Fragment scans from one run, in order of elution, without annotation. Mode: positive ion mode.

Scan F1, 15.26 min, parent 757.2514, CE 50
**abundant (over 50%)** 592.326 654.358 693.384
**less abundant (10 to 50%)** 538.792 637.322

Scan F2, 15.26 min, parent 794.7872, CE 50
**abundant (over 50%)** 110.072 118.291 120.828 531.785

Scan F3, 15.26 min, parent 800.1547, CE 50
**abundant (over 50%)** 772.413

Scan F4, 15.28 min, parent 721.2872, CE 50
**abundant (over 50%)** 481.570 511.734 628.642 655.344 666.237 681.785

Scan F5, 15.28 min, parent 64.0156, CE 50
**abundant (over 50%)** 40.162 43.831 47.502 49.332 50.145 50.429 51.840 51.985 53.332 53.452 57.067 57.419 57.733 59.732

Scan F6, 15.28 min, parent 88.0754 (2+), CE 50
**abundant (over 50%)** 70.065 88.076
**less abundant (10 to 50%)** 42.034 42.280 43.018 43.975 49.546 52.668 71.049 71.096 71.131 81.612 94.336

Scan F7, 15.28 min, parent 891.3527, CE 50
**abundant (over 50%)** 654.355 655.362 767.438 768.441
**less abundant (10 to 50%)** 467.188 524.246 538.230 546.264 553.316 637.337 749.446 750.443 773.438 820.485

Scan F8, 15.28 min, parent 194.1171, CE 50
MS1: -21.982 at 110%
**abundant (over 50%)** 135.044 194.118
**less abundant (10 to 50%)** 58.065 107.049 123.833

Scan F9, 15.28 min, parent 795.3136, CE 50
**abundant (over 50%)** 94.306 110.071 110.499 228.429 231.341 248.160 344.298

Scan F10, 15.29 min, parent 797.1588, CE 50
**abundant (over 50%)** 654.355 767.442 772.423
**less abundant (10 to 50%)** 466.274 467.190 524.248 538.226 553.310 637.332 655.364 656.366 749.439 768.438 773.424

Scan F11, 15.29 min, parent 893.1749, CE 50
**abundant (over 50%)** 581.287 652.360 654.360 749.419 767.454

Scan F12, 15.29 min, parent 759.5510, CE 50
**abundant (over 50%)** 713.900 720.391

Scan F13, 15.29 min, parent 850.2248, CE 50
**abundant (over 50%)** 577.332 682.372 770.232

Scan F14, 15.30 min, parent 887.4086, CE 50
**abundant (over 50%)** 786.821

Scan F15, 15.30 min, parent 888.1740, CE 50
**abundant (over 50%)** 110.072
**less abundant (10 to 50%)** 120.081 129.102 130.048 278.917 501.987 700.130

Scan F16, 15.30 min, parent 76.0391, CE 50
**abundant (over 50%)** 40.410 41.230 43.415 47.068 48.079 68.796 73.270 76.039

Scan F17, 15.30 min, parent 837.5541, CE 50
**abundant (over 50%)** 110.072 129.103

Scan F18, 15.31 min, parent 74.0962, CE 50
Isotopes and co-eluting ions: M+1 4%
**abundant (over 50%)** 74.096
**less abundant (10 to 50%)** 46.065

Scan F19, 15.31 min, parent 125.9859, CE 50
**abundant (over 50%)** 77.005 78.967 84.960 108.044

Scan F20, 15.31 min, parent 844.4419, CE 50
**abundant (over 50%)** 446.199 480.520 767.459

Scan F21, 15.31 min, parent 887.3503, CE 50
**abundant (over 50%)** 110.071 120.081
**less abundant (10 to 50%)** 113.042 129.103 133.119 814.855

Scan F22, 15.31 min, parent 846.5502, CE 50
**abundant (over 50%)** 461.872 500.208 503.286 535.416 554.641 586.648 659.165 684.088 692.645 736.687 772.440 782.169 815.706 838.892

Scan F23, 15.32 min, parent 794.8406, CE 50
**abundant (over 50%)** 84.081 88.503 90.422 160.032 186.750 485.528

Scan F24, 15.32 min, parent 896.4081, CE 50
**abundant (over 50%)** 491.553 554.280 654.366 767.443

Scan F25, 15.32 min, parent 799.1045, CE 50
**abundant (over 50%)** 486.273 654.359 796.106

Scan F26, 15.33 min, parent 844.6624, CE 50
**abundant (over 50%)** 420.209 433.533 737.397 747.406 767.448

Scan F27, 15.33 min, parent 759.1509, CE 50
**abundant (over 50%)** 538.719

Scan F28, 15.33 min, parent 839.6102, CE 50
**abundant (over 50%)** 110.071 129.103
**less abundant (10 to 50%)** 120.081 661.957 771.534

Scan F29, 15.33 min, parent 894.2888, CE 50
**abundant (over 50%)** 442.501 560.629 772.419 842.458 842.976 865.097

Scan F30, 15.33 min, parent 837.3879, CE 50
**abundant (over 50%)** 110.071
**less abundant (10 to 50%)** 120.081 129.102 599.833

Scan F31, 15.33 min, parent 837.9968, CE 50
**abundant (over 50%)** 110.071 299.255 807.140 820.984
**less abundant (10 to 50%)** 129.118 195.843 209.153 274.030 640.133

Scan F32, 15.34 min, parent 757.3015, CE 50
**abundant (over 50%)** 654.359 655.358
**less abundant (10 to 50%)** 458.254 467.187 553.312

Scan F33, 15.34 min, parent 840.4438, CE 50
**abundant (over 50%)** 654.364 742.080 749.448 767.442 811.447
**less abundant (10 to 50%)** 462.240

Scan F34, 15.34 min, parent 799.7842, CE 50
**abundant (over 50%)** 676.339 767.442

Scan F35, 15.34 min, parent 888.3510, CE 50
**abundant (over 50%)** 110.071
**less abundant (10 to 50%)** 103.055 120.080 129.102

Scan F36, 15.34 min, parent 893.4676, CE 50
**abundant (over 50%)** 459.804 593.325 654.359 655.347 820.469 850.948 875.463

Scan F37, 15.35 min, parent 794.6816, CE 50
**abundant (over 50%)** 110.071
**less abundant (10 to 50%)** 86.096 145.592 162.299 228.427 309.457 431.550 692.772

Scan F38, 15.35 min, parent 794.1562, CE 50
**abundant (over 50%)** 110.071
**less abundant (10 to 50%)** 84.081 138.932 176.911 568.653 764.186

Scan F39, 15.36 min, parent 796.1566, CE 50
**abundant (over 50%)** 519.754 585.314 624.053

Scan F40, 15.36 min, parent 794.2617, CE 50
**abundant (over 50%)** 84.081 110.071 118.272 228.422 298.517

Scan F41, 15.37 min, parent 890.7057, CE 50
**abundant (over 50%)** 654.355 767.440
**less abundant (10 to 50%)** 467.189 524.248 553.310 637.335 655.362 656.364 693.375 749.440 768.449 772.425 820.490 866.506

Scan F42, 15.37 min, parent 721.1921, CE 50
**abundant (over 50%)** 654.368

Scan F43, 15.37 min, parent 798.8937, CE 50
**abundant (over 50%)** 532.732 539.479 654.367 759.225 767.439

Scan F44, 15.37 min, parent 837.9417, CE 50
**abundant (over 50%)** 110.072 173.097
**less abundant (10 to 50%)** 207.039 209.168 246.856 415.827

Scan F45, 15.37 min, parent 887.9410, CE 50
**abundant (over 50%)** 402.131 422.152 422.460 447.901 464.572 569.771 589.247 593.221 595.478 611.136 616.311 619.109 629.842 651.836

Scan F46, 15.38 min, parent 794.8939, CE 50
**abundant (over 50%)** 87.132 110.072 228.434 228.641

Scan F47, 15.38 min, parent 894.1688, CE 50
**abundant (over 50%)** 654.361 887.288

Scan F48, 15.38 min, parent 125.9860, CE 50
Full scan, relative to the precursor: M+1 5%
**abundant (over 50%)** 84.960 108.045

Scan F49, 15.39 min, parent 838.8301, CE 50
**abundant (over 50%)** 110.071 120.081 129.102
**less abundant (10 to 50%)** 238.779

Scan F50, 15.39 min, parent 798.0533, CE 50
**abundant (over 50%)** 548.083

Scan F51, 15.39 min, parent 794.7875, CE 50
**abundant (over 50%)** 84.081 110.071 149.515 191.339 213.499 292.607 675.745

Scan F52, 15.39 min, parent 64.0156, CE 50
**abundant (over 50%)** 42.123 42.380

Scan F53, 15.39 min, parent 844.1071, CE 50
**abundant (over 50%)** 654.359
**less abundant (10 to 50%)** 554.311 767.444

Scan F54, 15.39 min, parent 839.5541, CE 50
**abundant (over 50%)** 110.071
**less abundant (10 to 50%)** 94.897 120.080 129.102

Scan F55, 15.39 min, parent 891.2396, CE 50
**abundant (over 50%)** 654.354 767.438
**less abundant (10 to 50%)** 467.190 524.248 538.226 553.305 554.299 655.362 749.441 768.441 813.421 820.483 866.513 880.464

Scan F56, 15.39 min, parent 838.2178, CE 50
**abundant (over 50%)** 110.072
**less abundant (10 to 50%)** 109.586 120.988 173.773 293.300

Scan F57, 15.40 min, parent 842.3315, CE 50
**abundant (over 50%)** 654.363 767.445

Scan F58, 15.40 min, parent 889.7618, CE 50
**abundant (over 50%)** 511.889 553.309 654.359

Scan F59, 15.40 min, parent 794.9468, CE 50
**abundant (over 50%)** 429.178 458.061

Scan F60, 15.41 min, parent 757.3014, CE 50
**abundant (over 50%)** 654.358
**less abundant (10 to 50%)** 467.187 524.249 538.230 621.353 637.323 655.359 700.398 757.305

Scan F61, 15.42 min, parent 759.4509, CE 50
**abundant (over 50%)** 506.988

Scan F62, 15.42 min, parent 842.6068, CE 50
**abundant (over 50%)** 654.358 704.913 767.439

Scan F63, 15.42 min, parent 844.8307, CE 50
**abundant (over 50%)** 767.448

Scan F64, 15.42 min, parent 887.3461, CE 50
**abundant (over 50%)** 110.071
**less abundant (10 to 50%)** 93.045 649.334 805.439

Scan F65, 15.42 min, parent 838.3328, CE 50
**abundant (over 50%)** 110.071 129.102
**less abundant (10 to 50%)** 120.081 459.749 687.413

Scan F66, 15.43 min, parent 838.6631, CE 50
**abundant (over 50%)** 432.423 439.777 466.935 492.099 568.033 590.674 598.762 621.479 636.433 637.215 654.792 683.476 729.040

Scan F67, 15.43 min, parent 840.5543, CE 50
**abundant (over 50%)** 654.362 767.446
**less abundant (10 to 50%)** 467.189 502.704 553.308 637.333 655.354 693.376 772.421 822.398

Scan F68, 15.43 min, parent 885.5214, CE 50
**abundant (over 50%)** 831.165

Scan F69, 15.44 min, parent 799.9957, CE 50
**abundant (over 50%)** 506.606 654.362

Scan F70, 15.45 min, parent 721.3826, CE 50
**abundant (over 50%)** 521.489

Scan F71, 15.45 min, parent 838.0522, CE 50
**abundant (over 50%)** 110.071
**less abundant (10 to 50%)** 101.116 120.081 129.102 137.030 749.443 832.326

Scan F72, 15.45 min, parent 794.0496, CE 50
**abundant (over 50%)** 110.071 137.005 472.654 748.364

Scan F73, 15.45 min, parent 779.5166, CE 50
**abundant (over 50%)** 581.775 661.415

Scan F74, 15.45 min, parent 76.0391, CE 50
**abundant (over 50%)** 41.193 62.764 76.039

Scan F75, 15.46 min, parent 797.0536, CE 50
**abundant (over 50%)** 654.359 767.443
**less abundant (10 to 50%)** 467.193 497.218 524.247 538.230 553.309 637.336 655.356 656.376 749.436 791.418 794.214 794.392

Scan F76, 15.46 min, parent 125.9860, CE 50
**abundant (over 50%)** 40.301 42.514 84.959 108.045 123.254
**less abundant (10 to 50%)** 42.979

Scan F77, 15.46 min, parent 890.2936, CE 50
**abundant (over 50%)** 553.309 654.357 767.446
**less abundant (10 to 50%)** 400.162 477.244 524.251 554.283 637.334 655.358 768.451 772.428 772.929 813.416 866.509

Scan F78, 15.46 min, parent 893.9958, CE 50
**abundant (over 50%)** 654.364 749.417 807.397

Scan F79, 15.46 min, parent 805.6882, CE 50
**abundant (over 50%)** 410.268 427.849 478.603 794.849

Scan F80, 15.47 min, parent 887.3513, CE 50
**abundant (over 50%)** 405.601 439.447 463.738 492.868 523.527 554.738 580.838 584.236 631.501 656.470 702.949 762.675 791.772

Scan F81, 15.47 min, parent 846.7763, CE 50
**abundant (over 50%)** 844.048

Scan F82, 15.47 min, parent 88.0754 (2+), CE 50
**abundant (over 50%)** 70.065 88.076
**less abundant (10 to 50%)** 41.808 43.018
**low abundance (up to 10%)** 43.680 51.515 105.458

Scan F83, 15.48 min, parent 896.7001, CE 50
**abundant (over 50%)** 654.369 767.446 866.508

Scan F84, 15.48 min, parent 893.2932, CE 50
**abundant (over 50%)** 435.303 535.811 654.354 767.448 857.432 884.452 893.300
**less abundant (10 to 50%)** 413.051 607.320

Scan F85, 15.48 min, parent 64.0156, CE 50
**abundant (over 50%)** 44.465 53.602

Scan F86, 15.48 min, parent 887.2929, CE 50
**abundant (over 50%)** 110.071
**less abundant (10 to 50%)** 93.045 120.081 129.102 320.384 871.322

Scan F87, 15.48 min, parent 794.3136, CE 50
**abundant (over 50%)** 110.071 170.782 228.424 293.247

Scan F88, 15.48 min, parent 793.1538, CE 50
**abundant (over 50%)** 204.978 247.188 291.695 622.377 669.111

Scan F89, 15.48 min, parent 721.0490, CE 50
**abundant (over 50%)** 455.567

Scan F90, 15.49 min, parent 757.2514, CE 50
**abundant (over 50%)** 637.331 654.360
**less abundant (10 to 50%)** 524.248 553.314 557.533 566.306

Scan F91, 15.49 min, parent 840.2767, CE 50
**abundant (over 50%)** 654.349 775.571

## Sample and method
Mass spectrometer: Thermo Orbitrap Exploris 240
Run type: pooled QC
Sample: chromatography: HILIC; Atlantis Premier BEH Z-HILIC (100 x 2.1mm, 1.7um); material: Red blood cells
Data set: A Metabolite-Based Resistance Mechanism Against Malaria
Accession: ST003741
